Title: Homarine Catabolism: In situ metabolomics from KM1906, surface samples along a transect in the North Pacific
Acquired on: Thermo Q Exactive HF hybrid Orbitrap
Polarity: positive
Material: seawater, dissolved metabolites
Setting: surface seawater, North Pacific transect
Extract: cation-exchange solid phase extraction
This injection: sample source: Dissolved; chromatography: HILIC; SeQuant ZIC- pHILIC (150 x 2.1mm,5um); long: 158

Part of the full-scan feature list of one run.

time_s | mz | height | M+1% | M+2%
366 | 284.295 | 1.7e4 | - | -
366 | 506.040 | 1.6e4 | - | -
366 | 218.101 | 1.5e4 | - | -
367 | 173.130 | 2.7e4 | - | -
367 | 152.128 | 1.7e4 | - | -
367 | 395.920 | 1.6e4 | - | -
368 | 180.102 | 1.8e4 | - | -
368 | 170.129 | 1.5e4 | - | -
369 | 475.298 | 1.9e4 | - | -
370 | 166.086 | 2.8e4 | - | -
371 | 222.112 | 1.6e4 | - | -
371 | 186.149 | 1.5e4 | - | -
372 | 289.249 | 2.6e4 | - | -
372 | 184.038 | 1.8e4 | - | -
372 | 256.059 | 1.7e4 | - | -
373 | 332.186 | 2.7e4 | - | -
373 | 127.125 | 2.5e4 | - | -
373 | 153.077 | 2.1e4 | - | -
373 | 140.011 | 1.6e4 | - | -
373 | 115.087 | 1.4e4 | - | -
374 | 107.061 | 4.0e4 | - | -
374 | 260.151 | 3.5e4 | - | -
374 | 122.060 | 2.2e4 | - | -
374 | 144.081 | 2.2e4 | - | -
374 | 186.185 | 2.0e4 | - | -
374 | 126.092 | 1.9e4 | - | -
375 | 96.056 | 6.7e4 | - | -
375 | 120.056 | 5.7e4 | - | -
375 | 85.052 | 5.5e4 | - | -
375 | 69.045 | 4.9e4 | - | -
375 | 137.057 | 4.1e4 | - | -
375 | 123.056 | 3.6e4 | - | -
375 | 111.067 | 3.5e4 | - | -
375 | 84.056 | 3.1e4 | - | -
375 | 97.051 | 2.7e4 | - | -
375 | 120.081 | 2.6e4 | - | -
375 | 159.022 | 2.4e4 | - | -
375 | 122.072 | 2.3e4 | - | -
375 | 82.066 | 1.6e4 | - | -
375 | 152.128 | 1.6e4 | - | -
375 | 126.078 | 1.5e4 | - | -
375 | 148.112 | 2.9e4 | - | -
375 | 456.884 | 1.6e4 | - | -
375 | 142.004 | 1.4e4 | - | -
376 | 198.185 | 2.7e4 | - | -
376 | 264.160 | 2.3e4 | - | -
376 | 106.066 | 2.1e4 | - | -
376 | 432.238 | 2.0e4 | - | -
376 | 156.102 | 1.7e4 | - | -
376 | 402.885 | 1.6e4 | - | -
376 | 306.181 | 1.6e4 | - | -
376 | 136.076 | 1.5e4 | - | -
377 | 200.968 | 1.7e4 | - | -
377 | 124.112 | 1.5e4 | - | -
377 | 126.128 | 1.5e4 | - | -
378 | 109.076 | 2.4e4 | - | -
378 | 124.040 | 1.7e4 | - | -
378 | 164.035 | 1.7e4 | - | -
378 | 132.066 | 1.7e4 | - | -
378 | 261.144 | 1.5e4 | - | -
379 | 352.047 | 2.2e4 | - | -
379 | 240.232 | 1.7e4 | - | -
379 | 358.234 | 1.7e4 | - | -
379 | 424.364 | 1.6e4 | - | -
379 | 182.118 | 1.5e4 | - | -
379 | 105.070 | 1.4e4 | - | -
380 | 230.248 | 6.2e4 | - | -
380 | 268.155 | 1.9e4 | - | -
380 | 284.295 | 1.7e4 | - | -
380 | 228.123 | 1.6e4 | - | -
380 | 183.102 | 1.6e4 | - | -
380 | 143.107 | 1.5e4 | - | -
380 | 158.097 | 1.5e4 | - | -
380 | 168.123 | 1.4e4 | - | -
381 | 199.054 | 1.9e4 | - | -
381 | 160.023 | 1.4e4 | - | -
382 | 181.122 | 2.9e4 | - | -
382 | 127.087 | 2.9e4 | - | -
382 | 113.071 | 2.0e4 | - | -
382 | 230.175 | 1.7e4 | - | -
382 | 213.160 | 1.6e4 | - | -
382 | 208.154 | 1.4e4 | - | -
383 | 199.127 | 1.9e4 | - | -
383 | 216.160 | 1.9e4 | - | -
383 | 251.985 | 1.7e4 | - | -
383 | 200.128 | 1.6e4 | - | -
383 | 258.279 | 1.5e4 | - | -
383 | 262.238 | 1.5e4 | - | -
384 | 246.243 | 2.0e4 | - | -
384 | 212.165 | 1.9e4 | - | -
384 | 136.076 | 1.7e4 | - | -
385 | 261.121 | 6.8e4 | - | -
385 | 84.058 | 3.2e4 | - | -
385 | 163.050 | 2.1e4 | - | -
385 | 131.163 | 1.7e4 | - | -
385 | 134.097 | 1.6e4 | - | -
386 | 170.154 | 2.3e4 | - | -
386 | 213.114 | 1.7e4 | - | -
386 | 113.079 | 1.5e4 | - | -
387 | 180.952 | 2.1e4 | - | -
387 | 263.042 | 1.8e4 | - | -
387 | 288.253 | 1.7e4 | - | -
387 | 276.157 | 1.5e4 | - | -
387 | 115.076 | 1.4e4 | - | -
387 | 128.071 | 1.4e4 | - | -
388 | 258.929 | 1.8e4 | - | -
388 | 182.103 | 1.6e4 | - | -
389 | 208.170 | 2.1e4 | - | -
389 | 157.170 | 1.8e4 | - | -
389 | 227.578 | 1.8e4 | - | -
389 | 105.034 | 1.7e4 | - | -
389 | 184.038 | 1.6e4 | - | -
389 | 181.986 | 1.6e4 | - | -
390 | 357.099 | 2.5e4 | - | -
390 | 88.096 | 1.7e4 | - | -
391 | 133.064 | 1.6e4 | - | -
392 | 302.305 | 2.0e4 | - | -
392 | 181.015 | 1.8e4 | - | -
392 | 113.060 | 1.5e4 | - | -
392 | 225.033 | 1.5e4 | - | -
392 | 97.051 | 1.4e4 | - | -
393 | 225.135 | 3.2e4 | - | -
393 | 111.081 | 2.2e4 | - | -
393 | 88.022 | 1.6e4 | - | -
394 | 110.060 | 2.0e4 | - | -
394 | 93.070 | 1.6e4 | - | -
395 | 211.108 | 5.4e4 | - | -
396 | 344.299 | 1.5e4 | - | -
397 | 137.046 | 6.4e4 | - | -
398 | 188.032 | 2.6e4 | - | -
398 | 65.027 | 1.5e4 | - | -
399 | 230.916 | 1.7e4 | - | -
399 | 284.295 | 1.5e4 | - | -
400 | 207.018 | 4.6e4 | - | -
400 | 188.128 | 2.6e4 | - | -
400 | 186.149 | 2.0e4 | - | -
400 | 438.379 | 1.5e4 | - | -
400 | 198.113 | 1.5e4 | - | -
401 | 148.039 | 2.9e4 | - | -
401 | 78.956 | 1.7e4 | - | -
402 | 416.847 | 1.4e4 | - | -
403 | 133.097 | 1.7e4 | - | -
403 | 337.330 | 1.7e4 | - | -
403 | 184.038 | 1.5e4 | - | -
404 | 288.113 | 2.0e4 | - | -
404 | 304.248 | 2.2e4 | - | -
404 | 142.086 | 2.0e4 | - | -
404 | 259.169 | 1.9e4 | - | -
404 | 273.254 | 1.9e4 | - | -
404 | 239.095 | 1.9e4 | - | -
404 | 188.092 | 1.7e4 | - | -
405 | 166.050 | 5.6e4 | - | -
405 | 68.050 | 2.3e4 | - | -
405 | 202.144 | 1.7e4 | - | -
405 | 445.166 | 1.5e4 | - | -
406 | 115.087 | 1.7e4 | - | -
406 | 183.102 | 1.4e4 | - | -
406 | 327.078 | 1.4e4 | - | -
407 | 131.163 | 1.7e4 | - | -
407 | 168.158 | 1.6e4 | - | -
407 | 141.091 | 1.4e4 | - | -
408 | 166.975 | 1.7e4 | - | -
408 | 126.092 | 1.6e4 | - | -
408 | 160.097 | 1.5e4 | - | -
409 | 118.052 | 2.2e4 | - | -
409 | 80.949 | 1.5e4 | - | -
410 | 82.066 | 1.8e4 | - | -
410 | 378.863 | 1.5e4 | - | -
410 | 198.113 | 1.4e4 | - | -
411 | 144.102 | 5.0e4 | - | -
411 | 158.081 | 1.7e4 | - | -
411 | 166.117 | 1.5e4 | - | -
412 | 164.971 | 1.6e4 | - | -
412 | 198.076 | 1.5e4 | - | -
414 | 132.121 | 2.0e4 | - | -
414 | 142.004 | 1.7e4 | - | -
414 | 141.066 | 1.7e4 | - | -
414 | 176.093 | 1.4e4 | - | -
415 | 355.935 | 2.2e4 | - | -
415 | 136.062 | 1.8e4 | - | -
416 | 285.974 | 4.7e4 | - | -
416 | 110.061 | 2.0e4 | - | -
416 | 157.170 | 1.5e4 | - | -
416 | 144.081 | 1.5e4 | - | -
416 | 222.113 | 1.4e4 | - | -
417 | 126.066 | 2.1e4 | - | -
417 | 128.144 | 1.4e4 | - | -
418 | 123.117 | 2.5e4 | - | -
418 | 425.267 | 2.1e4 | - | -
418 | 209.013 | 1.9e4 | - | -
418 | 167.005 | 1.9e4 | - | -
418 | 330.959 | 1.9e4 | - | -
418 | 116.045 | 1.7e4 | - | -
418 | 82.066 | 1.7e4 | - | -
419 | 469.939 | 2.7e4 | - | -
419 | 366.373 | 2.2e4 | - | -
419 | 152.071 | 2.0e4 | - | -
419 | 143.107 | 1.4e4 | - | -
419 | 269.057 | 4.3e4 | - | -
419 | 89.060 | 1.8e4 | - | -
419 | 158.986 | 1.4e4 | - | -
420 | 174.113 | 2.2e4 | - | -
420 | 208.118 | 2.0e4 | - | -
420 | 103.051 | 1.8e4 | - | -
420 | 216.160 | 1.6e4 | - | -
420 | 160.023 | 1.5e4 | - | -
421 | 119.053 | 6.5e4 | - | -
421 | 457.069 | 3.4e4 | - | -
421 | 244.118 | 2.1e4 | - | -
421 | 334.311 | 1.8e4 | - | -
421 | 132.122 | 1.8e4 | - | -
421 | 226.108 | 1.8e4 | - | -
421 | 97.065 | 1.7e4 | - | -
421 | 109.065 | 1.6e4 | - | -
421 | 162.106 | 1.6e4 | - | -
421 | 115.076 | 1.5e4 | - | -
422 | 162.113 | 3.9e4 | - | -
422 | 114.055 | 2.3e4 | - | -
422 | 125.082 | 2.3e4 | - | -
422 | 141.984 | 2.1e4 | - | -
422 | 468.973 | 2.1e4 | - | -
422 | 302.306 | 1.9e4 | - | -
423 | 187.127 | 2.1e4 | - | -
423 | 105.034 | 1.8e4 | - | -
423 | 601.898 | 1.6e4 | - | -
423 | 136.076 | 1.4e4 | - | -
424 | 142.080 | 5.3e4 | - | -
424 | 172.097 | 3.9e4 | - | -
424 | 156.102 | 1.5e4 | - | -
425 | 214.984 | 2.3e4 | - | -
425 | 145.097 | 2.3e4 | - | -
425 | 99.025 | 1.8e4 | - | -
425 | 227.201 | 1.7e4 | - | -
425 | 202.144 | 1.7e4 | - | -
425 | 230.917 | 1.6e4 | - | -
426 | 226.211 | 2.4e4 | - | -
426 | 340.349 | 2.3e4 | - | -
426 | 171.186 | 1.8e4 | - | -
426 | 165.139 | 1.8e4 | - | -
426 | 126.053 | 1.6e4 | - | -
426 | 445.166 | 1.6e4 | - | -
426 | 149.014 | 1.5e4 | - | -
427 | 139.050 | 6.3e4 | - | -
427 | 343.154 | 2.8e4 | - | -
427 | 338.870 | 1.9e4 | - | -
427 | 251.985 | 1.9e4 | - | -
427 | 99.038 | 1.9e4 | - | -
427 | 183.149 | 1.8e4 | - | -
427 | 196.081 | 1.7e4 | - | -
428 | 178.123 | 2.2e4 | - | -
428 | 98.061 | 2.1e4 | - | -
428 | 125.096 | 2.0e4 | - | -
428 | 194.998 | 1.6e4 | - | -
428 | 378.863 | 1.6e4 | - | -
428 | 180.057 | 1.5e4 | - | -
428 | 128.071 | 1.5e4 | - | -
428 | 141.091 | 1.4e4 | - | -
429 | 104.107 | 2.7e4 | - | -
429 | 256.059 | 2.6e4 | - | -
429 | 151.112 | 2.3e4 | - | -
429 | 330.264 | 2.1e4 | - | -
429 | 88.096 | 1.9e4 | - | -
429 | 164.971 | 1.6e4 | - | -
430 | 161.013 | 2.1e4 | - | -
430 | 180.102 | 2.0e4 | - | -
430 | 160.023 | 1.4e4 | - | -
431 | 316.189 | 2.8e4 | - | -
431 | 552.872 | 2.7e4 | - | -
431 | 188.027 | 2.6e4 | - | -
431 | 180.885 | 2.2e4 | - | -
431 | 155.154 | 4.0e4 | - | -
431 | 193.002 | 3.2e4 | - | -
431 | 98.091 | 2.9e4 | - | -
432 | 117.139 | 3.0e4 | - | -
432 | 200.968 | 2.5e4 | - | -
432 | 97.065 | 1.7e4 | - | -
433 | 91.030 | 5.6e4 | - | -
433 | 78.956 | 2.4e4 | - | -
433 | 126.092 | 1.8e4 | - | -
435 | 63.064 | 3.5e4 | - | -
435 | 181.140 | 3.4e4 | - | -
435 | 98.091 | 3.2e4 | - | -
436 | 355.369 | 4.1e4 | - | -
436 | 67.042 | 3.8e4 | - | -
436 | 198.149 | 2.4e4 | - | -
437 | 212.033 | 6.2e4 | - | -
437 | 154.050 | 4.3e4 | - | -
437 | 138.066 | 4.0e4 | - | -
437 | 399.891 | 3.4e4 | - | -
437 | 217.107 | 3.0e4 | - | -
437 | 102.067 | 1.8e4 | - | -
438 | 392.288 | 4.0e4 | - | -
438 | 154.086 | 2.3e4 | - | -
438 | 80.948 | 2.1e4 | - | -
438 | 128.107 | 2.1e4 | - | -
439 | 186.953 | 4.5e4 | - | -
439 | 90.917 | 3.9e4 | - | -
439 | 150.965 | 3.9e4 | - | -
439 | 399.109 | 3.8e4 | - | -
439 | 193.095 | 3.7e4 | - | -
439 | 314.147 | 3.0e4 | - | -
439 | 158.081 | 3.0e4 | - | -
439 | 193.134 | 2.6e4 | - | -
439 | 322.911 | 2.4e4 | - | -
440 | 234.918 | 4.1e4 | - | -
440 | 109.102 | 3.9e4 | - | -
440 | 66.035 | 3.7e4 | - | -
440 | 150.027 | 3.1e4 | - | -
440 | 127.087 | 2.9e4 | - | -
440 | 145.995 | 2.6e4 | - | -
440 | 96.033 | 2.2e4 | - | -
441 | 140.143 | 2.6e4 | - | -
441 | 106.948 | 2.6e4 | - | -
442 | 104.969 | 3.1e4 | - | -
442 | 136.097 | 2.5e4 | - | -
442 | 181.643 | 4.9e4 | - | -
443 | 136.994 | 5.0e4 | - | -
443 | 180.383 | 4.8e4 | - | -
443 | 163.001 | 4.8e4 | - | -
443 | 162.985 | 3.8e4 | - | -
443 | 178.986 | 3.7e4 | - | -
443 | 108.927 | 3.2e4 | - | -
443 | 208.935 | 3.2e4 | - | -
444 | 115.948 | 5.2e4 | - | -
444 | 227.578 | 4.9e4 | - | -
444 | 175.072 | 3.9e4 | - | -
444 | 151.112 | 2.2e4 | - | -
445 | 206.140 | 4.3e4 | - | -
445 | 360.181 | 3.4e4 | - | -
445 | 166.975 | 3.3e4 | - | -
447 | 105.045 | 4.3e4 | - | -
447 | 329.280 | 4.2e4 | - | -
447 | 369.135 | 2.4e4 | - | -
448 | 118.419 | 4.5e4 | - | -
448 | 62.073 | 2.6e4 | - | -
448 | 80.949 | 2.0e4 | - | -
449 | 117.755 | 5.3e4 | - | -
449 | 199.127 | 4.7e4 | - | -
449 | 275.104 | 2.4e4 | - | -
450 | 141.066 | 4.7e4 | - | -
450 | 195.088 | 3.5e4 | - | -
450 | 216.096 | 3.3e4 | - | -
450 | 399.891 | 3.0e4 | - | -
450 | 332.186 | 2.6e4 | - | -
451 | 313.996 | 6.6e4 | - | -
451 | 84.058 | 4.7e4 | - | -
451 | 193.095 | 4.5e4 | - | -
451 | 164.136 | 4.4e4 | - | -
451 | 158.137 | 2.6e4 | - | -
451 | 354.099 | 3.8e4 | - | -
451 | 112.087 | 3.4e4 | - | -
451 | 256.166 | 3.0e4 | - | -
451 | 157.097 | 2.9e4 | - | -
451 | 182.154 | 2.9e4 | - | -
452 | 126.105 | 5.3e4 | - | -
453 | 384.359 | 2.8e4 | - | -
453 | 197.067 | 2.5e4 | - | -
453 | 177.063 | 2.5e4 | - | -
453 | 97.065 | 2.2e4 | - | -
454 | 184.038 | 1.9e4 | - | -
455 | 126.066 | 3.4e4 | - | -
455 | 218.212 | 2.4e4 | - | -
455 | 244.264 | 2.3e4 | - | -
455 | 198.185 | 2.2e4 | - | -
456 | 259.997 | 5.8e4 | - | -
456 | 106.053 | 3.1e4 | - | -
457 | 186.113 | 2.0e4 | - | -
457 | 156.102 | 1.7e4 | - | -
457 | 102.055 | 1.7e4 | - | -
458 | 430.025 | 2.6e4 | - | -
458 | 430.058 | 2.3e4 | - | -
458 | 164.982 | 2.1e4 | - | -
458 | 226.211 | 1.9e4 | - | -
458 | 89.060 | 1.7e4 | - | -
458 | 141.091 | 1.5e4 | - | -
459 | 227.579 | 2.7e4 | - | -
459 | 105.034 | 1.8e4 | - | -
460 | 235.081 | 6.4e4 | - | -
460 | 116.053 | 2.7e4 | - | -
460 | 234.134 | 1.7e4 | - | -
460 | 185.154 | 1.6e4 | - | -
461 | 128.071 | 5.1e4 | - | -
461 | 98.024 | 3.7e4 | - | -
462 | 116.035 | 4.4e4 | - | -
462 | 202.180 | 2.0e4 | - | -
463 | 278.203 | 1.5e4 | - | -
463 | 240.952 | 1.5e4 | - | -
463 | 249.185 | 1.4e4 | - | -
463 | 330.264 | 1.4e4 | - | -
464 | 204.123 | 2.6e4 | - | -
464 | 148.112 | 2.4e4 | - | -
464 | 208.170 | 1.8e4 | - | -
464 | 142.087 | 1.7e4 | - | -
464 | 92.132 | 1.5e4 | - | -
464 | 188.948 | 1.5e4 | - | -
464 | 212.074 | 6.2e4 | - | -
464 | 120.056 | 6.0e4 | - | -
464 | 111.056 | 5.4e4 | - | -
464 | 86.097 | 4.7e4 | - | -
464 | 123.056 | 4.3e4 | - | -
